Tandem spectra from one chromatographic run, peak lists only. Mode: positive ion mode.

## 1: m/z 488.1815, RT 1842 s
Peak m/z;I(rel) %
86.954;3.1
89.026;6.1
112.060;100.0
113.062;33.5
126.872;4.0
133.079;3.7
134.956;2.8
139.994;5.2
147.049;6.0
168.899;2.5
174.016;3.3
196.998;3.3
198.105;2.7
205.124;4.6
210.962;2.7
212.000;3.1
216.131;2.6
223.230;4.8
225.282;3.2
231.238;4.5
237.194;2.5
242.251;3.0
244.054;9.2
245.206;5.5
261.210;3.0
273.227;2.5
275.158;2.8
290.024;3.3
300.992;3.9
302.799;2.5
316.937;3.8
327.374;3.8
395.178;3.4
407.256;4.4
424.265;2.7
426.140;3.4

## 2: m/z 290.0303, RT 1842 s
Peak m/z;I(rel) %
160.061;3.0
250.019;3.6
270.018;69.0
288.057;100.0

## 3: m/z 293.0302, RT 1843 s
Peak m/z;I(rel) %
80.958;2.6
108.996;2.7
120.982;2.4
130.990;2.1
135.114;2.2
137.078;2.5
145.033;2.9
147.046;2.2
148.923;4.6
161.060;2.2
163.029;3.1
173.034;2.9
253.024;2.1
261.074;6.4
272.968;33.7
275.057;2.5
290.995;100.0

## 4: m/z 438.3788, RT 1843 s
Peak m/z;I(rel) %
56.936;24.0
69.067;3.2
70.953;20.1
82.982;3.0
85.028;17.6
89.061;100.0
97.014;3.6
107.004;3.2
111.060;5.9
117.061;8.2
127.981;4.8
132.967;75.1
150.951;3.8
177.061;7.1
183.169;3.8
194.896;13.1
208.962;3.0
220.966;6.3
227.177;3.7
228.183;3.2
238.882;8.0
276.899;3.9
281.038;3.0
285.060;3.3
292.987;3.3
299.055;3.0
315.852;4.2
342.160;3.6
356.915;3.7
367.128;3.8
374.899;2.9
385.345;3.3
403.034;3.1
406.168;7.0
420.321;3.0
421.320;7.3

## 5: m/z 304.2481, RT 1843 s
Peak m/z;I(rel) %
54.894;17.7
56.954;17.7
66.952;44.9
68.996;88.9
71.044;28.2
78.977;23.4
80.971;97.1
83.008;33.5
84.952;32.4
90.937;13.1
92.948;42.2
95.001;97.4
97.067;37.4
98.948;16.5
107.032;49.4
109.069;68.0
111.058;100.0
119.086;23.9
120.971;79.6
123.059;37.0
133.028;25.7
135.015;69.5
137.100;15.5
138.990;37.3
145.029;17.8
147.126;20.9
148.989;26.2
151.046;12.8
152.988;13.0
163.059;17.4
183.016;14.1
186.973;14.7
191.058;13.4
233.072;13.5
251.178;28.6
272.091;12.8

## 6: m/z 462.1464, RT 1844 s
Peak m/z;I(rel) %
72.991;11.6
84.910;2.8
90.999;12.2
100.067;3.6
112.996;2.5
144.980;8.6
149.019;17.1
160.903;2.5
163.049;3.9
166.957;14.1
181.021;2.7
207.072;2.5
209.202;3.7
213.065;3.2
221.004;3.8
223.041;5.5
224.996;9.5
279.022;2.7
279.882;2.9
284.946;3.1
306.951;2.6
313.184;3.1
324.938;11.9
341.034;45.1
343.041;3.3
355.046;2.5
358.831;100.0
359.831;4.0
361.993;3.1
363.020;4.7
367.254;3.0
373.019;3.2
391.174;4.5
418.250;4.8
429.048;3.7
430.302;4.6

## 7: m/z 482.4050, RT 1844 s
Peak m/z;I(rel) %
56.919;5.9
70.981;34.9
82.947;7.1
84.955;24.0
88.972;100.0
96.976;9.0
99.026;6.6
110.985;9.7
112.007;8.2
113.080;5.8
115.954;5.9
133.024;75.2
169.113;5.6
177.059;15.2
183.159;7.3
183.934;13.5
195.163;7.0
200.049;6.2
203.203;6.2
211.062;6.2
227.049;18.0
229.221;7.5
247.240;7.7
255.032;10.1
267.756;8.3
285.203;9.2
286.029;6.4
314.320;6.1
337.074;8.3
376.299;9.0
383.273;9.3
387.130;6.0
429.244;7.1
432.052;5.4
464.386;6.1
465.182;6.0

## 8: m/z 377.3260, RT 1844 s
Peak m/z;I(rel) %
56.917;13.5
70.928;11.4
83.029;5.4
87.893;100.0
89.006;25.7
97.070;6.1
107.103;5.6
123.977;5.4
133.030;12.2
148.998;18.5
151.152;5.2
153.125;6.3
160.816;5.2
163.169;5.7
179.885;5.5
181.177;11.0
189.001;5.2
191.055;7.5
213.193;7.8
221.178;5.1
226.948;5.1
229.957;15.1
234.192;9.9
249.250;5.2
259.159;6.8
270.152;8.3
272.051;5.8
273.129;8.4
282.997;6.2
299.189;9.2
303.036;12.5
307.155;8.1
313.146;8.1
317.178;16.0
327.071;5.5
345.135;38.2

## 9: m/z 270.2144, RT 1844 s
Peak m/z;I(rel) %
68.993;20.9
81.012;43.7
82.020;23.2
84.979;41.9
93.002;38.7
94.977;17.9
107.109;36.7
109.004;27.1
110.038;27.0
110.985;33.3
112.001;18.6
122.071;16.2
133.028;27.7
134.135;32.0
135.015;22.5
136.013;16.1
139.036;43.0
141.023;100.0
147.008;20.1
150.951;20.6
152.065;30.4
164.961;27.0
175.141;30.9
178.076;29.5
179.139;18.0
180.071;18.8
193.001;18.6
195.997;48.9
207.065;26.5
209.899;15.8
217.072;19.0
221.157;21.7
223.964;62.2
238.077;58.6
252.157;27.4
255.986;38.2

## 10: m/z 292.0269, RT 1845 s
Peak m/z;I(rel) %
160.075;2.3
252.000;3.0
272.008;33.4
290.056;100.0

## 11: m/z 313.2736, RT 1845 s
Peak m/z;I(rel) %
57.000;5.7
66.897;2.8
68.909;7.3
71.077;4.0
81.017;6.0
82.965;5.8
85.053;4.7
90.951;100.0
95.080;11.0
97.009;6.6
99.059;2.1
104.997;2.0
106.984;2.4
109.127;7.9
111.060;3.2
120.947;4.6
123.057;7.2
134.951;2.2
137.101;5.2
141.103;2.1
147.018;2.7
148.883;55.4
151.107;3.0
175.066;2.5
181.058;2.3
245.121;2.1

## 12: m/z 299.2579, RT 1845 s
Peak m/z;I(rel) %
56.947;60.2
67.011;37.4
70.971;34.5
81.032;68.6
82.875;60.8
85.011;36.7
93.090;33.7
95.104;95.5
96.927;75.9
98.960;38.9
107.070;39.9
109.067;76.2
111.052;53.1
112.887;25.8
121.113;44.1
122.969;64.2
133.113;39.1
135.004;42.2
137.005;23.2
147.023;57.9
149.049;27.1
150.928;33.2
163.011;35.7
165.011;23.4
167.095;26.9
169.054;26.6
175.121;35.0
207.016;31.9
211.109;28.6
221.089;29.0
235.058;27.0
239.130;30.2
267.058;39.1
268.233;100.0
281.059;26.9
282.181;43.4

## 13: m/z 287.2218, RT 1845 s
Peak m/z;I(rel) %
57.015;43.1
66.907;33.1
68.954;83.8
70.948;42.8
80.995;82.3
82.916;56.3
93.045;74.5
94.987;100.0
97.030;42.4
100.941;23.1
106.943;74.7
109.090;70.8
111.093;43.9
118.997;37.7
120.979;99.3
123.029;44.0
124.074;23.0
127.005;21.7
135.076;77.8
137.038;21.2
139.063;37.1
147.112;23.5
149.005;39.6
166.983;25.0
169.099;25.7
183.043;27.4
185.094;29.2
191.166;28.1
195.068;39.3
209.071;22.7
223.037;38.7
227.018;27.4
228.899;66.8
255.085;47.6
269.201;25.0
270.258;25.3

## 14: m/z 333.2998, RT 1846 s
Peak m/z;I(rel) %
80.980;20.7
89.039;72.9
96.975;24.6
99.899;19.2
109.065;23.6
113.042;21.7
116.143;32.7
120.966;22.8
123.010;21.5
126.958;18.8
133.048;22.5
148.819;33.5
150.053;22.3
154.967;23.0
158.885;17.9
161.023;32.9
162.055;23.5
177.038;21.8
183.111;22.6
188.140;21.4
199.020;31.3
215.185;30.2
221.097;19.6
222.980;18.2
226.138;18.9
227.037;38.1
241.129;62.0
258.838;17.7
269.078;44.3
271.944;19.8
273.082;39.1
283.030;21.3
286.759;29.2
297.001;26.3
301.026;100.0
315.102;60.2

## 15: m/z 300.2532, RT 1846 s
Peak m/z;I(rel) %
70.893;100.0
80.955;36.7
83.041;42.8
84.899;83.3
93.131;15.2
95.096;42.4
97.087;42.7
107.023;18.4
108.976;24.2
114.009;13.0
121.076;37.2
123.038;22.2
125.029;32.4
135.000;34.4
137.032;20.0
139.059;20.9
143.006;14.2
147.026;14.2
148.961;31.1
153.131;25.7
163.093;20.2
173.015;15.6
181.132;16.6
191.188;19.4
195.055;27.2
205.180;15.2
207.944;13.2
210.046;29.7
217.872;13.0
219.102;23.3
236.053;18.0
240.068;17.5
247.188;27.2
265.109;14.5
268.039;29.0
282.006;15.5

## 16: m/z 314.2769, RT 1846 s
Peak m/z;I(rel) %
56.932;26.7
66.892;10.6
69.076;19.2
71.007;12.7
81.002;12.1
83.047;12.5
85.061;17.3
86.119;7.2
90.911;100.0
92.045;61.4
94.989;11.9
97.047;12.4
109.023;19.6
110.986;12.3
121.067;11.0
127.999;12.8
135.085;7.7
137.079;7.4
139.060;11.0
143.050;11.2
148.965;53.3
149.905;41.9
152.127;15.5
153.047;8.0
154.999;8.3
161.049;9.3
225.904;7.1
233.110;7.9
250.993;12.9
254.107;11.7
264.125;9.3
264.995;9.9
269.144;8.5
279.185;21.5
282.145;17.7
296.208;8.0

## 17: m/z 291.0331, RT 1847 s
Peak m/z;I(rel) %
250.903;3.2
270.986;38.1
288.991;100.0

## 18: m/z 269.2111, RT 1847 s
Peak m/z;I(rel) %
54.915;17.7
66.959;39.4
68.945;32.4
70.936;15.3
78.979;16.5
81.043;68.0
82.988;43.0
84.889;100.0
93.009;36.8
94.936;63.5
96.979;43.4
105.069;17.2
107.113;43.6
109.092;46.3
111.105;16.1
120.928;52.4
123.110;28.0
125.036;24.7
127.032;15.8
133.072;77.2
134.987;54.2
137.007;20.8
139.082;22.7
141.048;15.3
147.011;20.4
148.977;52.2
153.007;19.1
155.013;32.6
163.079;25.9
168.880;18.7
195.092;18.2
205.134;29.6
209.128;17.3
222.988;39.3
237.059;26.5
251.057;27.2

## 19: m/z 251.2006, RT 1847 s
Peak m/z;I(rel) %
66.976;32.6
70.977;7.7
78.984;7.2
80.969;48.8
83.009;19.4
91.011;7.5
93.076;20.2
94.944;100.0
97.027;13.8
104.922;63.0
106.990;15.1
109.033;40.9
118.995;32.0
121.082;22.6
123.020;29.0
131.036;10.3
133.012;20.3
134.960;32.3
140.881;59.1
145.057;19.3
145.976;7.5
146.980;14.6
147.917;10.2
148.918;52.9
158.970;22.3
160.979;7.3
163.072;11.4
174.964;7.7
187.102;10.1
189.214;8.1
191.020;23.9
205.056;7.0
215.058;10.0
219.038;56.3
233.051;15.7
237.116;10.5

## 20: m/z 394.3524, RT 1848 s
Peak m/z;I(rel) %
68.941;2.9
70.975;34.4
85.036;21.5
87.095;3.3
88.916;100.0
97.043;3.9
107.081;8.2
108.918;4.5
115.843;3.6
120.931;2.9
123.082;2.4
132.980;50.8
150.982;8.7
163.108;6.1
177.109;6.9
195.070;24.8
213.081;4.8
229.060;2.4
231.083;4.0
241.119;3.3
262.167;3.2
274.160;3.4
284.988;4.3
294.949;2.6
299.025;3.2
302.128;5.2
313.186;6.8
317.161;3.1
319.839;3.1
323.326;2.5
330.261;3.3
344.243;2.6
359.139;2.8
362.135;6.3
376.090;8.2
377.126;2.4

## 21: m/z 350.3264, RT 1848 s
Peak m/z;I(rel) %
56.931;20.9
68.977;4.8
70.891;29.7
83.078;3.8
85.026;18.3
88.982;100.0
94.974;3.9
96.995;4.3
104.967;3.6
106.992;7.2
111.117;4.1
114.939;3.5
115.990;9.8
120.067;4.0
132.969;20.5
141.101;4.8
151.062;21.6
173.015;5.0
174.931;3.6
175.976;3.4
191.055;5.9
204.850;3.4
207.138;12.4
218.853;7.2
222.127;4.3
224.845;3.5
226.220;4.7
239.924;3.5
244.073;6.8
283.116;7.7
287.149;3.9
290.061;11.2
303.106;3.6
306.306;9.2
318.223;30.3
332.268;11.4

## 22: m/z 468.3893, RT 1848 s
Peak m/z;I(rel) %
70.927;12.8
82.990;12.4
85.042;29.8
86.976;11.1
88.932;100.0
96.994;13.5
99.998;12.2
103.089;10.5
104.022;12.9
109.012;9.8
112.053;12.0
116.095;10.6
117.076;19.0
132.943;80.5
135.064;14.4
162.966;12.9
167.836;9.6
177.119;19.7
179.145;11.5
201.118;12.3
207.024;9.9
213.070;12.8
217.091;18.6
251.104;13.3
271.140;41.6
281.065;11.0
316.256;10.7
330.058;14.7
331.051;11.5
332.308;11.4
348.021;9.7
351.137;10.9
360.062;11.2
368.091;10.0
369.285;9.3
405.102;14.5

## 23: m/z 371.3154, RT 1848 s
Peak m/z;I(rel) %
58.965;15.3
71.000;46.9
83.105;27.8
89.004;13.9
96.995;23.7
99.915;14.4
101.025;90.4
107.055;18.2
110.977;92.3
113.007;13.2
118.915;17.0
123.108;38.7
128.921;100.0
132.988;18.8
136.934;12.2
143.068;31.4
147.036;86.7
166.949;12.7
171.023;20.8
203.859;12.5
208.095;21.9
221.043;13.1
225.132;13.9
227.057;13.9
239.103;16.7
249.086;13.8
265.018;18.9
265.964;21.6
279.096;13.9
280.989;13.9
293.233;23.5
295.055;15.4
309.136;12.3
311.064;21.9
339.089;23.1
353.372;20.8

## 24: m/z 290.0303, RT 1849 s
Peak m/z;I(rel) %
160.069;2.9
250.090;3.6
269.998;64.5
288.080;100.0

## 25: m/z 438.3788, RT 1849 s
Peak m/z;I(rel) %
56.897;19.8
85.029;21.0
86.976;3.2
88.992;100.0
97.078;2.6
100.031;3.0
102.940;4.4
113.051;3.5
117.125;5.8
126.119;3.5
133.082;58.9
134.150;3.6
139.060;4.3
150.995;6.6
176.973;5.6
181.154;3.1
182.089;3.3
183.126;3.6
195.087;6.7
209.067;2.8
218.960;3.0
227.049;3.9
232.294;3.1
239.086;11.0
241.134;2.7
267.187;3.3
307.299;3.0
309.153;3.5
339.198;6.5
357.098;6.1
359.196;2.8
367.291;4.8
374.129;4.2
388.968;3.4
406.443;10.4
421.286;2.5

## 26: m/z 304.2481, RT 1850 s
Peak m/z;I(rel) %
66.925;37.3
68.901;94.9
70.949;31.3
78.945;20.7
81.018;81.2
83.041;34.1
84.913;27.8
91.097;10.6
92.979;41.8
94.985;100.0
97.059;40.3
98.970;13.6
105.005;10.6
106.968;45.6
109.079;66.7
111.143;86.4
119.130;13.0
121.119;66.8
123.076;32.3
125.026;14.8
133.093;26.2
135.038;62.0
139.054;41.9
145.004;16.8
146.950;14.3
149.033;24.8
151.073;12.3
152.999;17.2
163.001;9.6
187.143;17.4
191.195;20.3
199.042;10.5
205.130;10.3
233.020;21.3
251.168;33.1
272.095;13.3

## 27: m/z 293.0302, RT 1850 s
Peak m/z;I(rel) %
66.948;2.1
80.992;3.6
95.011;3.0
108.966;2.4
148.826;5.3
161.026;2.2
163.021;2.6
187.188;2.9
205.031;2.5
233.103;3.1
252.978;2.2
261.037;8.3
272.943;31.2
291.089;100.0

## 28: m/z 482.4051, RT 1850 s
Peak m/z;I(rel) %
71.069;26.8
85.027;22.9
88.950;100.0
94.872;8.2
112.012;10.5
133.041;91.9
146.963;8.7
177.124;18.6
179.059;14.0
183.982;7.3
195.043;7.3
210.211;7.0
211.185;8.2
221.218;6.9
223.042;7.2
227.287;23.5
239.140;7.5
263.932;7.1
285.347;29.9
303.114;7.6
307.040;10.8
319.202;7.7
330.015;8.0
345.135;11.9
347.072;7.4
357.041;12.6
360.129;7.4
364.952;8.4
374.081;7.3
379.166;10.4
387.313;10.4
401.136;7.6
402.230;7.9
418.231;14.5
447.098;10.0
464.277;12.1

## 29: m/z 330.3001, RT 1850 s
Peak m/z;I(rel) %
56.917;55.5
69.001;52.6
70.979;46.6
80.948;74.3
82.968;58.4
85.012;42.2
90.929;100.0
95.071;92.6
97.050;66.8
98.979;26.3
107.016;25.6
109.088;95.2
111.070;50.3
112.947;24.3
121.058;20.3
123.045;67.0
127.054;30.7
133.024;37.4
134.918;26.9
137.096;54.0
140.975;35.4
147.022;34.8
149.009;97.7
151.016;48.4
155.061;25.1
161.024;31.3
175.056;36.4
179.057;21.3
195.048;38.3
223.007;26.9
224.829;47.7
235.138;29.4
245.200;49.7
253.067;37.1
263.163;38.6
270.175;21.4

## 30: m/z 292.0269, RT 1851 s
Peak m/z;I(rel) %
160.065;2.7
252.029;3.5
272.048;34.4
290.013;100.0

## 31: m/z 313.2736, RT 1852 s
Peak m/z;I(rel) %
56.912;5.9
68.950;6.5
71.034;5.4
81.024;7.2
83.024;6.2
84.999;3.5
90.959;100.0
93.022;2.4
95.054;11.7
96.982;7.3
99.047;2.1
105.039;2.0
107.011;2.4
109.010;6.7
111.102;3.4
113.035;3.2
118.997;2.1
121.030;3.7
123.107;6.3
133.061;4.4
135.024;4.1
137.064;2.6
147.005;3.2
148.907;61.2
151.082;2.2
161.035;3.6
163.036;3.0
180.984;2.5
268.275;2.1
281.047;2.3

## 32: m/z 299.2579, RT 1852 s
Peak m/z;I(rel) %
67.041;26.8
68.937;96.3
70.885;31.3
81.005;92.6
82.979;51.8
85.051;39.8
94.931;100.0
97.006;76.6
104.975;30.3
107.089;40.0
109.089;66.5
111.022;43.1
112.984;34.9
119.102;41.0
121.031;41.9
123.066;67.1
132.889;37.2
135.087;38.8
137.128;33.3
143.028;24.9
146.967;43.2
149.048;36.5
151.059;34.1
157.064;36.0
161.153;35.1
175.134;28.5
187.108;31.1
193.098;26.7
195.204;31.4
221.024;25.5
235.017;25.3
239.071;47.1
263.081;32.7
267.029;35.5
268.223;90.1
282.333;25.1

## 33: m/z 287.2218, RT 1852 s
Peak m/z;I(rel) %
56.990;40.6
67.010;30.6
70.965;21.9
78.954;17.1
81.111;54.4
83.048;32.3
85.066;32.0
92.907;34.6
95.091;93.1
97.056;56.2
98.982;18.3
105.055;23.1
107.080;39.0
109.001;65.4
111.092;54.0
121.018;67.1
123.146;30.1
125.097;29.8
134.918;100.0
139.100;28.9
148.968;33.3
155.026;19.8
177.082;19.1
181.099;22.1
190.891;16.9
195.052;33.7
197.129;18.5
205.143;33.5
211.082;28.3
223.037;36.5
227.006;20.3
228.995;59.7
241.116;16.2
255.036;34.9
269.038;37.1
270.237;28.9

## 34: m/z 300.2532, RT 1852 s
Peak m/z;I(rel) %
56.943;100.0
68.984;51.5
70.966;92.1
81.083;34.7
83.019;51.8
85.037;56.1
94.937;40.0
97.063;52.0
106.974;22.6
107.942;14.3
109.036;34.9
110.958;22.9
121.070;35.4
125.023;20.4
134.991;42.7
137.066;12.8
139.159;13.8
149.090;44.4
151.079;12.9
152.989;23.6
159.000;12.8
163.055;20.4
164.976;16.0
177.055;31.9
182.961;12.4
210.165;19.6
219.131;14.1
221.938;12.9
223.097;15.3
236.065;15.4
240.069;16.7
247.154;27.1
254.043;15.3
265.167;30.2
268.020;30.9
282.238;22.7

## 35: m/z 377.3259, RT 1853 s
Peak m/z;I(rel) %
56.920;28.1
70.922;23.5
80.885;9.6
85.085;14.1
87.925;100.0
88.945;25.6
100.982;10.1
109.118;11.2
112.991;8.6
116.091;7.9
121.039;9.1
123.028;7.3
133.105;7.3
135.999;6.1
145.053;9.4
149.028;19.2
181.002;8.7
192.995;6.6
194.119;8.9
200.967;7.1
207.096;10.0
208.171;8.0
225.111;9.7
230.099;10.3
234.152;7.8
239.250;13.3
262.194;6.3
267.029;8.8
285.236;19.1
303.114;7.5
313.038;15.9
317.070;7.3
328.196;6.5
331.107;15.4
333.173;11.5
359.016;6.5

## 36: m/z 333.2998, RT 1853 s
Peak m/z;I(rel) %
56.937;50.3
70.884;36.9
72.954;18.8
83.938;19.2
88.975;70.7
95.061;26.4
97.101;24.8
106.051;21.6
106.970;51.8
109.029;35.2
116.049;55.7
133.074;37.5
134.043;19.0
134.994;23.6
146.991;42.8
150.045;27.5
150.944;26.6
154.899;25.0
157.042;18.8
181.096;26.4
190.076;22.0
199.245;29.3
209.078;28.8
213.203;26.7
216.877;20.9
227.091;40.2
228.949;20.7
241.132;32.2
259.121;26.4
269.048;21.9
273.142;35.1
280.139;29.2
287.105;26.5
301.047;100.0
315.222;55.1
316.333;20.6

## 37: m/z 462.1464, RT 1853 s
Peak m/z;I(rel) %
72.896;10.5
90.984;15.6
111.936;5.2
126.996;5.4
130.095;3.3
144.938;4.8
148.022;2.9
149.081;19.0
163.085;2.6
167.073;8.8
173.926;2.7
191.126;2.5
207.101;2.7
223.134;7.3
225.039;11.3
231.263;2.8
239.042;5.5
242.953;2.7
247.003;5.5
265.303;2.7
278.968;2.5
281.033;3.0
285.112;3.7
287.235;3.5
293.884;3.6
299.977;3.1
325.094;9.8
334.889;5.2
340.963;53.3
345.130;2.8
358.823;100.0
361.198;2.8
362.121;2.8
372.945;3.1
382.434;2.8
429.170;8.2

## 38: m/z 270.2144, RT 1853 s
Peak m/z;I(rel) %
56.936;62.0
68.899;22.9
80.886;22.6
82.012;28.2
83.098;37.5
84.903;58.5
106.991;40.7
109.100;55.1
110.988;27.6
120.983;25.4
122.068;30.6
123.087;22.5
133.163;48.9
136.061;28.0
137.042;30.0
138.977;36.7
140.910;100.0
147.122;23.1
150.104;34.5
151.980;37.1
156.102;28.9
164.120;25.7
167.905;28.1
174.088;23.7
175.006;23.7
178.014;38.9
192.030;26.0
196.086;66.7
197.992;31.0
205.982;61.3
210.159;58.9
217.163;23.0
223.968;85.3
235.233;26.2
237.943;35.9
252.193;56.6

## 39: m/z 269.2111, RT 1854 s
Peak m/z;I(rel) %
56.902;100.0
66.924;30.7
68.981;25.3
71.027;10.9
81.020;43.8
83.029;32.7
84.975;62.7
91.000;11.2
92.930;25.4
95.029;42.2
97.040;26.6
104.974;16.5
107.052;20.7
109.136;24.6
110.976;13.7
121.038;25.7
123.015;23.2
125.070;12.8
133.023;42.2
135.054;31.4
136.990;15.2
138.990;15.6
141.044;13.9
149.107;25.8
151.132;13.7
153.099;11.5
154.946;25.4
167.080;11.0
177.021;11.2
195.012;12.9
205.052;11.5
215.193;11.7
223.036;20.9
233.293;10.3
236.990;18.2
251.018;14.6

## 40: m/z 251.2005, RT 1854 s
Peak m/z;I(rel) %
54.976;5.5
67.005;18.8
70.984;5.3
76.931;18.1
80.921;28.7
82.990;12.4
84.913;6.7
90.991;9.0
92.965;14.6
94.946;82.9
97.038;7.0
104.917;64.3
107.070;14.4
109.053;25.0
110.913;7.9
119.088;10.8
120.982;13.6
123.049;9.8
130.942;5.5
133.075;7.2
135.013;12.3
139.042;5.6
140.916;100.0
145.096;8.2
147.069;10.6
148.984;22.2
159.008;6.1
162.977;11.7
173.108;6.7
175.086;5.3
177.092;8.9
186.979;7.4
191.049;22.1
205.099;9.8
218.993;65.3
233.054;10.1

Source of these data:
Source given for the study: grassland soil
Mass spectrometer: Orbitrap Fusion
Preparation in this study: Soil extracted with water; analysed by LC-MS on an Orbitrap Fusion.
Study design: Water extract of grassland soil from a prairie biological station was analysed by LC-MS as a tutorial dataset.
Setting: prairie grassland
Material: soil
Extract: water
Method: Orbitrap Fusion
Project: Konza Prairie soil LCMS analysis
